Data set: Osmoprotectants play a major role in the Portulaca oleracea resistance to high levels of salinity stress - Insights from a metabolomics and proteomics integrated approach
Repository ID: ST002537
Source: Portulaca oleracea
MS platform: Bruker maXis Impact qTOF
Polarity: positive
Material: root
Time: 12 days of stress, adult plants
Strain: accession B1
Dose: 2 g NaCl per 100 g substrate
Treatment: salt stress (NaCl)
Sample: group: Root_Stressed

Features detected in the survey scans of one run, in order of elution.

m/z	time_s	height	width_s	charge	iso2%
883.716	1044	1.5e3	18	-	-
816.930	1044	1.1e3	7	-	-
778.234	1045	8.9e2	17	-	-
433.331	1045	8.8e2	11	-	-
522.598	1045	7.7e2	3	-	-
700.844	1046	8.9e2	14	-	-
505.855	1046	8.6e2	23	-	-
681.495	1047	8.9e2	35	-	-
479.240	1047	9.3e2	7	-	-
758.887	1048	9.5e2	19	3	-
290.184	1048	8.6e2	6	-	-
1013.725	1048	8.2e2	6	-	-
797.916	1048	1.1e3	11	-	-
955.186	1048	8.4e2	11	-	-
875.791	1048	7.6e2	6	-	-
739.204	1049	1.0e3	5	-	-
654.332	1049	1.1e3	3	-	-
378.901	1049	8.7e2	8	-	-
849.775	1049	8.3e2	12	-	-
836.275	1049	8.2e2	2	-	-
797.579	1050	8.9e2	8	-	-
874.968	1050	7.9e2	4	-	-
931.775	1050	7.5e2	8	-	-
344.229	1051	8.6e2	4	-	-
355.010	1051	8.1e2	6	-	-
359.317	1051	7.5e2	3	-	-
817.670	1051	7.3e2	3	-	-
720.191	1051	1.2e3	34	-	-
453.784	1051	1.0e3	6	-	-
696.667	1051	8.2e2	15	-	-
629.564	1051	8.1e2	6	-	-
984.209	1052	1.0e3	10	-	-
838.601	1052	8.5e2	11	-	-
869.698	1052	7.9e2	3	-	-
867.621	1052	1.0e3	49	-	-
781.061	1052	9.4e2	4	-	-
433.332	1053	8.8e2	9	-	-
838.782	1053	7.6e2	4	-	-
339.346	1053	1.4e3	61	-	-
356.909	1053	1.3e3	96	-	-
739.539	1053	1.0e3	13	-	-
796.741	1053	8.9e2	2	-	-
778.566	1053	7.4e2	3	-	-
441.298	1054	9.0e2	6	-	-
701.623	1054	8.4e2	12	-	-
780.558	1054	8.1e2	17	-	-
752.038	1054	7.5e2	14	-	-
830.729	1054	9.4e2	13	-	-
928.826	1054	8.4e2	11	-	-
847.705	1054	7.2e2	9	-	-
522.599	1055	9.8e2	8	-	-
1013.226	1055	7.5e2	4	-	-
587.358	1055	1.4e3	39	-	-
839.101	1055	8.2e2	20	-	-
482.405	1055	7.8e2	19	-	-
829.726	1056	1.3e3	26	-	-
810.080	1056	1.1e3	47	-	-
983.704	1056	9.3e2	11	-	-
852.795	1056	1.5e3	16	-	-
947.749	1057	1.1e3	13	1	-
299.257	1057	7.3e2	4	-	-
846.704	1058	1.1e3	33	-	-
608.636	1058	1.0e3	12	-	-
479.239	1058	8.5e2	10	-	-
927.823	1058	1.5e3	14	-	-
717.596	1058	1.4e3	18	-	-
722.516	1058	7.9e2	7	-	-
468.390	1059	8.4e2	4	-	-
896.642	1059	1.0e3	42	-	-
663.454	1060	1.3e3	45	-	-
591.608	1060	1.0e3	18	-	-
719.857	1060	7.9e2	14	-	-
856.747	1061	1.4e3	14	-	-
329.006	1061	1.3e3	65	-	-
855.621	1061	1.1e3	3	-	-
297.242	1062	7.9e2	4	-	-
868.124	1063	8.9e2	5	-	-
926.164	1064	1.0e3	6	-	-
955.186	1064	9.4e2	22	-	-
368.426	1064	7.8e2	4	-	-
378.901	1065	9.4e2	19	-	-
874.968	1065	8.7e2	10	-	-
549.408	1065	1.5e3	11	-	-
849.774	1065	7.3e2	6	-	-
780.557	1066	1.2e3	28	-	-
869.698	1066	8.9e2	10	-	-
470.333	1067	9.8e2	20	-	-
914.818	1067	1.2e3	13	1	-
409.384	1067	1.1e3	10	-	-
811.792	1067	1.1e3	11	-	-
815.745	1067	1.0e3	14	1	-
838.600	1067	9.3e2	42	-	-
796.736	1067	9.3e2	8	-	-
925.663	1068	9.8e2	28	-	-
306.895	1068	8.4e2	5	-	-
888.803	1068	8.1e2	16	-	-
781.059	1068	9.8e2	29	-	-
441.299	1069	1.2e3	16	-	-
816.928	1069	1.0e3	20	-	-
691.581	1069	1.2e3	12	-	-
